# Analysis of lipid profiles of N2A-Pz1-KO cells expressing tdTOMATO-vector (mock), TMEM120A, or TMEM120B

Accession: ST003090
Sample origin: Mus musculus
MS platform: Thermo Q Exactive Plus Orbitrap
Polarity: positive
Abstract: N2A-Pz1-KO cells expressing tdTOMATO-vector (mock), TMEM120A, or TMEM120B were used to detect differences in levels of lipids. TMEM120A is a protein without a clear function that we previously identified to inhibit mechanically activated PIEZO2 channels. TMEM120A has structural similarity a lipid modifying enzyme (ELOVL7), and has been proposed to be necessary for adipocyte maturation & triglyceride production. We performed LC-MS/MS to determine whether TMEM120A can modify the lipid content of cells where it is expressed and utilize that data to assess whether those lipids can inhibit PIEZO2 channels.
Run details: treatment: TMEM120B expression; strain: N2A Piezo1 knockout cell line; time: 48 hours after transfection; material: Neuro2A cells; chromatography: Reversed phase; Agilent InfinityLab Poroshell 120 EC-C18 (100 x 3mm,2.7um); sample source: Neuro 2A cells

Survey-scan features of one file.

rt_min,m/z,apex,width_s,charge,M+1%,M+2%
11.40,772.613,2.9e5,10,1,41,12
11.40,732.514,2.6e5,9,1,48,-
11.40,385.346,1.5e5,9,-,-,-
11.40,320.292,1.0e5,8,-,-,-
11.40,710.532,4.7e5,10,1,43,11
11.41,678.506,3.4e5,10,1,42,11
11.41,311.313,2.8e5,11,1,10,-
11.41,337.104,2.1e5,22,1,20,-
11.41,367.335,9.9e4,11,1,32,-
11.41,343.284,8.2e4,9,-,-,-
11.42,383.213,1.3e5,12,-,-,-
11.42,338.274,9.4e4,10,-,-,-
11.42,560.394,9.3e4,9,1,39,-
11.42,325.292,9.1e4,16,-,-,-
11.42,392.302,7.9e4,9,-,-,-
11.43,301.211,6.5e5,11,1,18,-
11.43,417.336,1.1e5,22,-,-,-
11.43,478.177,8.9e4,10,-,-,-
11.44,402.338,5.5e5,8,1,25,-
11.44,841.506,3.5e5,10,1,44,15
11.44,383.330,1.8e5,12,-,-,-
11.44,774.563,9.9e4,11,-,-,-
11.44,381.277,7.5e4,13,-,-,-
11.45,558.352,6.1e5,14,1,28,5
11.45,332.292,4.2e5,10,1,21,-
11.45,337.271,4.0e5,13,-,-,-
11.45,407.293,3.9e5,9,1,24,-
11.45,404.373,2.3e5,12,-,-,-
11.45,487.375,1.5e5,9,1,29,-
11.45,430.369,1.4e5,8,1,24,-
11.45,863.488,1.1e5,12,1,55,-
11.45,335.255,1.1e5,10,-,-,-
11.45,524.394,1.0e5,11,1,33,-
11.45,510.451,8.4e4,12,-,-,-
11.46,774.525,1.3e5,8,-,-,-
11.46,406.297,9.7e4,9,-,-,-
11.46,477.393,1.6e5,10,1,34,-
11.46,538.377,1.5e5,15,-,-,-
11.46,442.352,9.5e4,10,-,-,-
11.46,1005.012,9.3e4,10,-,-,-
11.46,482.420,8.6e4,10,1,30,-
11.47,446.347,8.7e4,12,-,-,-
11.48,460.363,5.6e5,12,1,27,-
11.48,392.373,1.4e5,12,-,-,-
11.48,604.433,1.4e5,13,1,43,-
11.48,397.271,9.5e4,11,-,-,-
11.48,459.325,8.0e4,14,-,-,-
11.49,728.587,3.2e5,11,-,-,-
11.49,355.284,1.1e5,11,-,-,-
11.49,365.313,7.9e4,10,-,-,-
11.49,554.404,7.1e4,10,-,-,-
11.50,311.305,1.9e5,11,1,21,-
11.50,580.334,1.2e5,24,-,-,-
11.50,678.397,7.7e4,12,-,-,-
11.51,383.304,7.2e4,12,-,-,-
11.52,425.304,1.7e5,10,1,26,-
11.52,516.425,1.5e5,14,1,33,-
11.52,488.394,1.4e5,14,1,29,-
11.52,729.591,1.3e5,11,-,-,-
11.53,502.410,4.2e5,12,1,36,-
11.53,362.289,1.9e5,13,1,23,-
11.53,357.347,6.0e5,10,1,25,-
11.53,379.329,1.9e5,10,1,22,-
11.53,736.548,1.2e5,17,1,47,-
11.53,677.895,1.0e5,13,1,42,-
11.53,704.521,1.0e5,16,-,-,-
11.53,766.486,7.8e4,11,-,-,-
11.54,401.341,5.5e5,11,-,-,-
11.55,329.245,2.8e5,20,1,24,-
11.55,748.548,1.0e5,14,-,-,-
11.56,584.368,9.8e4,10,1,37,-
11.57,562.386,4.2e5,13,1,30,-
11.58,538.423,2.4e5,12,1,31,-
11.58,778.558,1.3e5,22,1,43,-
11.59,684.561,3.5e5,10,1,39,10
11.59,328.230,2.0e5,11,-,-,-
11.59,402.344,1.5e5,11,-,-,-
11.59,403.361,1.2e5,11,-,-,-
11.59,381.347,1.0e5,11,1,29,-
11.59,367.320,9.6e4,13,-,-,-
11.59,311.294,5.6e5,11,-,-,-
11.59,353.302,2.6e5,10,-,-,-
11.59,374.305,1.9e5,11,1,28,-
11.59,423.323,1.3e5,11,-,-,-
11.59,950.634,9.7e4,10,1,72,-
11.60,351.286,4.1e5,11,1,21,-
11.60,331.320,2.4e5,12,-,-,-
11.60,746.532,1.7e5,19,1,44,-
11.61,313.321,5.5e5,11,1,20,-
11.61,402.357,4.7e5,15,-,-,-
11.61,407.313,3.8e5,13,1,23,-
11.61,348.347,2.0e5,11,1,26,-
11.61,335.303,1.7e5,9,1,24,20
11.61,409.230,1.4e5,14,1,22,-
11.62,371.363,4.6e5,11,1,24,-
11.62,798.278,2.1e5,21,1,40,-
11.62,466.425,1.7e5,10,1,33,-
11.62,458.467,1.1e5,12,-,-,-
11.62,393.345,1.1e5,10,-,-,-
11.62,520.434,7.7e4,10,1,45,-
11.62,414.357,7.6e4,17,-,-,-
11.63,385.331,2.5e5,13,-,-,-
11.63,342.336,1.3e5,16,1,31,-
11.63,334.274,1.3e5,10,1,20,-
11.64,312.297,1.3e5,9,-,-,-
11.64,494.360,9.6e4,11,-,-,-
11.65,776.296,5.6e5,18,-,-,-
11.65,363.286,1.8e5,13,-,-,-
11.65,355.299,1.1e5,12,-,-,-
11.65,476.394,8.6e4,11,-,-,-
11.65,863.401,7.0e4,11,-,-,-
11.66,462.395,3.5e5,8,1,27,-
11.66,640.535,3.4e5,12,1,41,-
11.66,821.354,9.4e4,14,1,42,-
11.67,467.351,6.6e5,10,1,27,-
11.67,466.354,1.7e5,10,-,-,-
11.67,450.414,1.7e5,10,1,29,-
11.67,358.307,1.1e5,11,-,-,-
11.67,480.406,9.6e4,8,-,-,-
11.67,511.358,8.7e4,10,-,-,-
11.67,478.446,7.8e4,10,-,-,-
11.68,336.325,3.8e5,13,1,25,-
11.68,356.279,2.2e5,11,-,-,-
11.68,777.299,1.8e5,17,-,-,-
11.68,490.427,1.3e5,9,1,35,-
11.68,457.328,1.3e5,12,1,34,-
11.68,492.461,1.1e5,9,-,-,-
11.68,310.274,8.3e4,11,-,-,-
11.68,328.320,7.8e4,14,-,-,-
11.69,506.477,3.8e5,10,1,32,-
11.69,520.493,1.5e5,10,1,36,-
11.69,485.361,1.4e5,13,1,27,-
11.70,414.430,1.7e5,12,-,-,-
11.70,300.289,1.2e5,11,-,-,-
11.70,532.473,8.5e4,9,-,-,-
11.71,752.543,3.8e5,11,1,47,13
11.71,355.260,3.7e5,10,1,25,-
11.71,721.520,1.7e5,13,-,-,-
11.72,610.407,6.8e5,15,1,37,8
11.72,429.404,7.9e4,9,-,-,-
11.74,720.516,3.9e5,12,-,-,-
11.74,372.256,6.9e4,12,-,-,-
11.75,461.399,1.2e5,14,-,-,-
11.76,414.269,4.6e5,11,-,-,-
11.76,596.509,3.7e5,11,-,-,-
11.76,422.326,1.6e5,12,-,-,-
11.76,450.357,1.4e5,10,1,29,-
11.76,632.389,1.4e5,14,-,-,-
11.76,327.336,8.6e4,11,-,-,-
11.77,358.331,1.8e5,11,-,-,-
11.78,407.228,9.9e4,10,-,-,-
11.78,437.345,3.5e5,12,-,-,-
11.78,597.512,1.4e5,11,-,-,-
11.78,463.317,1.0e5,12,1,42,-
11.79,383.315,2.1e5,13,1,34,-
11.79,379.318,7.5e4,11,-,-,-
11.80,758.493,4.7e5,12,1,40,10
11.80,418.352,2.4e5,13,-,-,-
11.80,465.376,1.9e5,11,-,-,-
11.80,749.542,8.4e4,11,-,-,-
11.81,423.307,1.9e5,13,1,31,-
11.81,383.363,1.7e5,11,-,-,-
11.82,424.254,8.7e4,10,-,-,-
11.82,415.272,7.2e4,8,-,-,-
11.82,467.370,6.9e4,12,-,-,-
11.83,430.352,4.2e5,11,1,28,-
11.83,394.300,3.7e5,11,1,15,-
11.83,435.307,3.0e5,10,1,29,-
11.83,445.407,1.0e5,12,-,-,-
11.84,326.313,4.5e5,11,1,11,-
11.84,430.388,1.4e5,12,1,22,-
11.85,323.258,1.1e5,9,-,-,-
11.85,320.292,6.0e5,10,1,23,-
11.85,444.404,3.6e5,12,-,-,-
11.86,343.368,1.9e5,10,1,25,-
11.86,618.412,1.1e5,10,-,-,-
11.86,374.362,9.6e4,15,-,-,-
11.90,552.483,3.5e5,11,1,35,-
11.90,690.896,2.2e5,8,1,20,-
11.90,363.334,7.2e4,8,-,-,-
11.91,670.399,1.5e5,9,2,55,-
11.91,443.476,8.4e4,11,-,-,-
11.91,700.884,5.4e5,7,2,69,-
11.91,711.875,2.9e5,7,2,64,-
11.91,399.430,1.3e5,15,1,26,-
11.92,689.893,6.6e5,8,2,71,-
11.92,602.415,1.4e5,10,1,29,-
11.92,384.346,7.4e4,12,-,-,-
11.93,580.433,5.7e5,12,1,37,-
11.93,428.457,4.0e5,11,1,30,-
11.93,784.509,2.6e5,12,1,44,-
11.93,669.897,2.0e5,8,1,42,-
11.93,351.325,1.4e5,11,-,-,-
11.93,413.446,7.5e4,18,-,-,-
11.94,442.472,3.0e5,10,-,-,-
11.94,353.242,8.9e4,10,-,-,-
11.94,327.289,8.5e4,13,-,-,-
11.95,861.384,4.6e5,25,-,-,-
11.95,1195.219,1.0e5,10,-,-,-
11.96,324.326,7.9e4,12,-,-,-
